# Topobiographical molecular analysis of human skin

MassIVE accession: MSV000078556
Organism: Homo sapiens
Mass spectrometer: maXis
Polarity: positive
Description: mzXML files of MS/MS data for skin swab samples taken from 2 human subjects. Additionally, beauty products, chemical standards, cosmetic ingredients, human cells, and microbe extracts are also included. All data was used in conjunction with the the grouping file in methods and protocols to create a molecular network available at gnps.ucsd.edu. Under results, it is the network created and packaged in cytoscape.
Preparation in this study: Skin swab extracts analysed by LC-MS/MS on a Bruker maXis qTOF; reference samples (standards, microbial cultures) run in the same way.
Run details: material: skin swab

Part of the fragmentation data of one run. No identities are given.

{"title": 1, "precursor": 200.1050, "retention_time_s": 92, "peaks": [[99.0418,69],[106.0653,72],[113.0143,66],[114.0269,83],[117.9331,69],[119.0900,144],[123.0825,78],[130.0286,92],[138.0307,66],[139.0416,72],[153.9637,69],[169.8352,86],[173.0031,75],[173.0789,69],[183.0720,138],[187.0613,69],[193.0830,78],[200.1058,999]]}

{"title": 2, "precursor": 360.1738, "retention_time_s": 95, "peaks": [[81.9667,48],[98.0157,44],[105.0335,479],[106.0376,50],[125.0202,54],[140.0517,42],[155.0673,46],[163.0744,999],[164.0784,92],[199.0593,140],[224.9626,46],[229.0604,40],[243.0538,42],[245.0598,50],[263.0712,46],[267.0654,42],[288.0379,42],[325.1943,42]]}

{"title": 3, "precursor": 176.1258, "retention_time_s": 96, "peaks": [[97.0647,454],[106.9889,57],[114.0059,65],[116.1085,59],[123.0796,65],[125.0002,57],[125.0891,59],[131.0351,70],[137.0540,65],[139.0512,70],[141.0898,999],[141.8977,70],[142.0948,111],[143.1081,65],[151.0374,57],[159.0501,57],[161.0573,62],[174.0719,59]]}

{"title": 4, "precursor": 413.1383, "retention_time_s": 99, "peaks": [[159.0985,47],[183.0975,71],[211.0849,47],[225.1138,69],[230.1088,47],[239.1299,47],[252.0922,47],[255.1173,67],[257.0980,47],[258.0936,56],[261.1014,50],[271.1520,50],[283.0274,52],[353.0690,54],[369.0174,47],[386.0677,50],[393.6597,47],[413.1398,999]]}

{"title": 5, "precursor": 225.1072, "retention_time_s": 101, "peaks": [[109.0448,101],[111.9791,83],[119.0490,83],[125.0269,89],[128.9506,74],[137.0656,77],[149.0582,270],[156.9833,101],[159.9713,86],[165.0096,107],[167.0723,184],[178.0738,86],[182.9826,110],[183.1006,74],[185.0428,83],[186.9600,132],[222.9336,83],[225.1083,999]]}

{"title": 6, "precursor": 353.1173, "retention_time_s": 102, "peaks": [[152.0825,80],[153.0845,94],[162.8993,73],[177.0539,76],[182.0488,104],[183.0959,173],[195.0630,114],[197.0748,73],[198.9956,73],[248.0022,83],[257.0948,87],[271.1128,73],[297.1415,101],[316.2542,90],[317.2060,87],[329.0203,83],[351.2124,163],[353.1212,999]]}

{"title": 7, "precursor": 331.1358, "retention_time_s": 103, "peaks": [[105.0328,230],[106.0348,70],[119.0511,130],[131.0920,67],[136.0573,67],[145.0641,65],[149.0585,999],[150.0619,130],[151.0736,189],[167.0514,59],[187.0724,59],[203.0491,59],[244.0884,67],[255.0841,70],[261.0725,67],[271.0604,73],[277.1090,113],[295.1165,62]]}

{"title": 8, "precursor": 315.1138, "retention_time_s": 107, "peaks": [[105.0320,226],[106.0353,55],[140.0611,52],[149.0590,999],[150.0629,191],[151.0418,55],[177.1067,55],[180.0424,57],[216.0940,57],[227.0339,57],[235.0966,64],[235.9998,52],[244.0262,62],[244.0852,69],[270.9687,57],[277.0504,52],[282.0732,57],[300.1878,62]]}

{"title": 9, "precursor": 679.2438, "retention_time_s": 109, "peaks": [[106.0368,43],[149.0550,43],[191.0169,43],[208.1461,53],[213.0102,49],[252.0102,47],[278.9864,53],[335.1764,43],[337.1042,476],[338.1071,149],[365.1352,999],[366.1331,241],[367.1405,85],[369.1664,45],[445.0023,45],[459.1375,43],[564.2155,43],[581.1047,43]]}

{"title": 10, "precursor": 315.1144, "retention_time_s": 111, "peaks": [[105.0311,464],[115.0377,59],[127.0714,62],[138.0589,50],[149.0586,999],[150.0631,109],[152.0457,50],[181.0843,102],[184.0959,55],[185.0764,55],[216.0735,52],[229.0725,77],[238.0501,57],[245.0242,57],[256.0852,55],[264.0524,69],[281.0977,55],[295.0785,55]]}

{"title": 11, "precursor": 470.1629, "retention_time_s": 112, "peaks": [[119.0663,113],[123.0421,195],[131.0965,81],[133.0317,89],[139.0384,96],[143.0462,92],[167.0590,152],[188.0308,92],[207.0603,92],[225.1141,106],[260.0968,96],[261.1114,131],[281.1324,81],[291.0846,999],[315.0779,92],[429.2119,78],[433.2123,81],[467.2285,81]]}

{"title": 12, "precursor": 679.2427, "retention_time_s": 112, "peaks": [[123.0429,67],[133.9643,67],[149.0598,64],[237.1037,72],[264.9836,72],[314.0976,59],[324.0803,64],[337.1042,605],[337.1588,62],[338.1088,102],[365.1341,999],[366.1378,356],[378.1204,67],[453.1546,59],[466.1591,64],[511.6724,72],[527.0953,67],[545.5624,64]]}
